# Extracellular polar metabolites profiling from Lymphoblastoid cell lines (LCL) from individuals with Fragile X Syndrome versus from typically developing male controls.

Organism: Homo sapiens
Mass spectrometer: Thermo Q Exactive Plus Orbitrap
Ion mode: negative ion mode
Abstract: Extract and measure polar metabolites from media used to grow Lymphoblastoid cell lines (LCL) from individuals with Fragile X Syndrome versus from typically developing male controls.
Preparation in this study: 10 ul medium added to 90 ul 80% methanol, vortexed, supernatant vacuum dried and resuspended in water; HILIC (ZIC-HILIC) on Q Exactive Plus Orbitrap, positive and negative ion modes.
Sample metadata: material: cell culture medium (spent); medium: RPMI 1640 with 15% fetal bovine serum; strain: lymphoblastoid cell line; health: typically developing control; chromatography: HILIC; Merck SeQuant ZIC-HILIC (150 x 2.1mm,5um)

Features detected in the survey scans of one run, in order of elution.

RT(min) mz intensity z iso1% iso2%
6.45 133.040 2.5e5 - - -
6.45 190.073 2.4e5 - - -
6.45 158.046 2.4e5 - - -
6.45 210.078 2.4e5 - - -
6.45 184.062 2.1e5 - - -
6.45 200.093 1.8e5 - - -
6.45 117.020 1.8e5 - - -
6.45 135.030 1.7e5 - - -
6.45 156.056 1.7e5 - - -
6.45 174.066 1.6e5 - - -
6.45 174.078 1.6e5 - - -
6.45 150.030 1.6e5 - - -
6.45 211.073 1.4e5 - - -
6.45 147.030 1.4e5 - - -
6.45 160.062 1.3e5 - - -
6.45 191.093 1.3e5 - - -
6.45 159.030 1.3e5 - - -
6.45 178.061 1.3e5 - - -
6.45 169.051 1.3e5 - - -
6.45 139.050 1.3e5 - - -
6.45 142.040 1.3e5 - - -
6.45 204.089 1.2e5 - - -
6.45 185.046 1.1e5 - - -
6.45 199.073 9.9e4 - - -
6.45 158.054 9.9e4 - - -
6.45 203.057 9.7e4 - - -
6.45 205.072 9.7e4 - - -
6.45 118.003 8.8e4 - - -
6.45 115.029 8.5e4 - - -
6.45 144.019 8.1e4 - - -
6.45 92.032 6.9e4 - - -
6.45 106.048 6.7e4 - - -
6.45 197.082 6.5e4 - - -
6.45 89.026 6.0e4 - - -
6.45 106.043 5.7e4 - - -
6.45 180.077 5.6e4 - - -
6.45 106.036 5.4e4 - - -
6.45 164.065 5.0e4 - - -
6.45 217.108 4.6e4 - - -
6.47 97.039 1.8e5 - - -
6.47 113.034 1.2e5 - - -
6.47 117.045 7.9e4 - - -
6.47 218.104 7.1e4 - - -
6.47 153.066 5.0e4 - - -
6.47 100.003 4.8e4 - - -
6.50 85.998 1.3e5 - - -
6.50 176.057 8.6e4 - - -
6.50 116.066 6.9e4 - - -
6.50 152.995 6.6e4 - - -
6.50 113.023 4.7e4 - - -
6.52 149.035 7.4e4 - - -
6.52 146.046 7.1e4 - - -
6.52 126.030 5.6e4 - - -
6.52 138.019 5.1e4 - - -
6.52 174.041 4.8e4 - - -
6.52 115.002 4.6e4 - - -
6.55 192.911 1.5e5 - - -
6.55 116.066 9.4e4 - - -
6.55 190.001 7.5e4 - - -
6.55 108.044 5.0e4 - - -
6.57 172.957 2.2e5 - - -
6.57 240.871 1.8e5 - - -
6.57 237.871 1.3e5 - - -
6.57 234.872 1.3e5 - - -
6.57 255.133 1.1e5 - - -
6.57 187.097 1.1e5 - - -
6.57 117.020 9.9e4 - - -
6.57 289.071 7.3e4 - - -
6.57 117.068 6.2e4 - - -
6.57 132.922 4.9e4 - - -
6.59 100.984 1.1e5 - - -
6.59 201.049 1.0e5 - - -
6.59 239.871 8.8e4 - - -
6.59 215.996 7.8e4 - - -
6.59 172.006 6.7e4 - - -
6.62 162.959 1.5e5 - - -
6.62 238.870 1.3e5 - - -
6.62 196.902 1.1e5 - - -
6.62 242.873 7.5e4 - - -
6.62 118.075 5.3e4 - - -
6.62 236.870 7.5e4 - - -
6.64 195.905 4.4e5 - - -
6.64 228.932 7.6e4 - - -
6.67 273.883 6.9e4 - - -
6.67 141.091 4.9e4 - - -
6.69 272.883 2.6e5 - - -
6.69 154.946 8.6e4 - - -
6.69 80.010 5.3e4 - - -
6.71 143.915 1.2e5 - - -
6.71 190.061 5.0e4 - - -
6.74 201.089 6.4e4 - - -
6.74 218.068 6.2e4 - - -
6.74 92.032 4.9e4 - - -
6.74 108.044 4.8e4 - - -
6.76 180.058 6.4e4 - - -
6.76 156.894 5.9e4 - - -
6.76 308.013 5.8e4 1 9 -
6.76 122.975 4.9e4 - - -
6.76 235.953 4.9e4 - - -
6.79 242.041 1.2e5 1 15 -
6.79 74.992 5.9e4 - - -
6.81 115.919 3.2e5 - - -
6.81 573.116 6.6e4 - - -
6.83 136.998 6.5e4 - - -
6.83 126.018 4.6e4 - - -
6.86 100.932 3.2e5 - - -
6.86 94.003 1.3e5 - - -
6.86 117.020 1.1e5 - - -
6.86 127.050 9.5e4 - - -
6.86 586.180 7.9e4 - - -
6.86 140.045 7.2e4 - - -
6.86 203.057 7.1e4 - - -
6.86 94.040 5.8e4 - - -
6.86 351.050 5.2e4 - - -
6.86 155.045 5.2e4 - - -
6.86 217.108 4.6e4 - - -
6.86 275.987 5.7e4 - - -
6.88 217.991 4.3e5 - - -
6.88 249.981 2.4e5 - - -
6.88 170.996 1.6e5 - - -
6.88 354.032 1.5e5 1 22 5
6.88 143.070 9.4e4 - - -
6.88 187.108 7.5e4 - - -
6.88 185.046 6.5e4 - - -
6.88 170.046 6.1e4 - - -
6.88 212.057 6.0e4 - - -
6.88 319.984 5.9e4 - - -
6.88 115.052 5.6e4 - - -
6.88 150.055 5.3e4 - - -
6.89 236.002 4.2e5 1 5 -
6.89 276.983 2.3e5 - - -
6.89 265.074 1.3e5 - - -
6.89 310.119 6.9e4 - - -
6.89 399.097 6.5e4 1 18 -
6.91 149.044 4.2e5 - - -
6.91 168.077 4.0e5 - - -
6.91 311.116 2.8e5 1 13 2
6.91 300.040 1.9e5 1 11 -
6.91 405.105 1.8e5 1 21 -
6.91 333.012 1.3e5 1 8 5
6.91 279.992 1.3e5 1 6 -
6.91 255.035 1.2e5 - - -
6.91 163.039 1.2e5 - - -
6.91 173.056 9.4e4 - - -
6.91 253.997 8.6e4 - - -
6.91 156.077 7.5e4 - - -
6.91 160.892 7.5e4 - - -
6.91 134.060 7.5e4 - - -
6.91 154.061 6.3e4 - - -
6.91 165.018 5.8e4 - - -
6.91 354.960 5.3e4 1 16 -
6.91 220.083 5.0e4 - - -
6.91 142.050 5.0e4 - - -
6.91 264.077 4.8e4 - - -
6.91 391.155 8.6e4 1 22 -
6.91 251.986 4.6e4 1 16 -
6.93 118.926 1.9e5 - - -
6.93 332.135 8.0e4 - - -
6.93 119.049 7.3e4 - - -
6.93 140.071 5.5e4 - - -
6.93 253.055 5.0e4 - - -
6.95 283.069 1.1e5 1 8 -
6.95 123.044 6.0e4 - - -
6.95 309.100 5.5e4 - - -
6.95 219.175 5.3e4 - - -
6.98 295.084 2.4e5 1 11 -
6.98 158.035 6.6e4 - - -
6.98 132.039 5.4e4 - - -
6.98 180.077 5.1e4 - - -
6.98 149.054 4.8e4 - - -
7.00 338.114 9.4e4 - - -
7.00 146.024 7.0e4 - - -
7.00 294.088 5.8e4 - - -
7.00 94.037 5.6e4 - - -
7.01 339.110 3.6e5 1 15 -
7.03 360.130 1.2e5 1 21 -
7.03 170.046 7.3e4 - - -
7.03 147.055 5.0e4 - - -
7.03 218.068 4.8e4 - - -
7.03 201.089 4.6e4 - - -
7.03 197.082 4.6e4 - - -
7.05 121.028 3.3e5 - - -
7.05 114.933 3.1e5 - - -
7.05 220.007 2.9e5 - - -
7.05 114.018 1.4e5 - - -
7.05 147.030 1.1e5 - - -
7.05 105.988 1.0e5 - - -
7.05 155.035 9.2e4 - - -
7.05 176.046 8.8e4 - - -
7.05 199.073 8.2e4 - - -
7.05 199.062 7.9e4 - - -
7.05 142.040 7.4e4 - - -
7.05 137.046 7.1e4 - - -
7.05 148.062 6.9e4 - - -
7.05 176.057 6.5e4 - - -
7.05 176.082 5.8e4 - - -
7.05 172.070 5.7e4 - - -
7.05 158.126 5.6e4 - - -
7.05 217.072 5.1e4 - - -
7.05 131.043 5.1e4 - - -
